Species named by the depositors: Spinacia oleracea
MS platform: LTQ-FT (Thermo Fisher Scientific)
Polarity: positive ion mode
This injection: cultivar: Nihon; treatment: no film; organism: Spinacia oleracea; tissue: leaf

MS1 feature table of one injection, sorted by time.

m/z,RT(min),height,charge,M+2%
810.417,0.63,3.9e5,2,-
810.416,1.68,5.0e5,2,-
609.282,2.53,5.6e5,1,5
810.417,2.53,5.5e5,2,-
810.416,3.89,2.8e5,2,-
810.417,4.39,8.2e5,2,-
1102.706,4.39,5.9e4,1,-
405.207,4.39,3.7e4,-,-
810.415,4.79,5.0e5,2,-
811.424,6.15,8.1e4,-,-
235.181,6.15,4.3e4,1,-
343.124,6.26,6.3e4,1,-
490.177,6.29,7.2e4,1,-
381.080,6.32,9.6e4,1,8
723.197,6.32,6.2e4,1,-
649.220,6.35,8.2e4,1,-
162.556,6.35,8.2e4,-,-
108.372,6.35,3.3e4,-,-
325.113,6.38,2.8e6,1,1
162.557,6.38,9.6e4,-,-
108.372,6.38,7.1e4,-,-
384.150,6.38,5.1e4,1,-
417.161,6.47,7.1e5,1,-
455.117,6.47,1.8e5,1,-
833.314,6.47,1.6e5,-,-
235.163,6.47,3.6e4,-,-
434.187,6.50,5.8e4,-,-
614.256,6.50,5.1e4,-,-
691.031,6.50,4.0e4,-,-
460.696,6.50,3.8e4,-,-
1382.066,6.53,7.1e4,-,-
425.273,6.53,6.4e4,-,-
368.571,6.53,5.3e4,-,-
766.478,6.53,5.2e4,-,-
236.168,6.53,4.1e4,-,-
118.086,6.53,4.0e4,-,-
502.576,6.53,3.8e4,-,-
352.244,6.56,1.6e6,1,-
469.324,6.56,1.4e6,1,-
586.403,6.56,1.1e6,1,-
235.165,6.56,6.7e5,1,-
703.482,6.56,5.2e5,1,-
937.641,6.56,1.1e5,-,-
614.263,6.56,9.6e4,-,-
691.043,6.56,9.5e4,-,-
789.760,6.56,9.0e4,-,-
552.836,6.56,8.2e4,-,-
1382.040,6.56,6.2e4,-,-
1105.650,6.56,5.9e4,-,-
502.582,6.56,5.8e4,-,-
921.380,6.56,5.7e4,-,-
460.700,6.56,5.4e4,-,-
176.122,6.56,5.1e4,-,-
394.886,6.56,5.0e4,-,-
425.263,6.56,4.9e4,-,-
425.267,6.56,4.6e4,-,-
368.566,6.56,4.1e4,-,-
425.259,6.56,3.8e4,-,-
691.058,6.58,1.3e5,-,-
614.276,6.58,1.2e5,-,-
552.850,6.58,1.0e5,-,-
789.777,6.58,9.4e4,-,-
502.592,6.58,8.5e4,-,-
394.895,6.58,8.0e4,-,-
921.400,6.58,6.8e4,-,-
460.710,6.58,6.7e4,-,-
507.280,6.58,6.7e4,-,-
427.095,6.70,3.0e5,1,8
810.416,6.70,8.3e4,2,-
610.285,6.73,4.0e4,-,-
681.197,6.73,3.5e4,-,-
255.108,6.76,1.0e5,-,-
509.208,6.76,8.5e4,-,-
293.064,6.76,7.4e4,-,-
635.181,6.76,7.3e4,-,-
547.164,6.76,4.0e4,-,-
370.171,6.79,9.1e4,-,-
800.304,6.79,5.0e4,-,-
1065.315,6.79,3.8e4,1,-
458.187,6.82,2.3e5,1,-
325.113,6.88,5.1e5,1,2
381.080,6.88,1.1e5,1,9
649.220,6.88,1.0e5,1,8
326.117,6.88,6.6e4,1,-
1027.358,6.91,7.1e4,1,21
487.166,6.91,5.7e4,1,-
1369.476,6.91,5.0e4,1,24
523.188,6.94,4.4e4,1,-
685.241,6.97,2.6e5,1,6
343.124,6.97,1.4e5,-,-
667.230,6.97,1.2e5,1,7
847.295,6.97,5.7e4,1,13
1189.411,6.97,5.2e4,1,16
505.177,6.97,5.0e4,1,-
360.150,7.03,8.6e4,1,-
702.268,7.03,8.3e4,1,6
723.197,7.07,1.2e5,1,6
235.181,7.07,4.2e4,1,-
1065.314,7.07,3.4e4,1,16
287.124,7.10,2.4e5,1,-
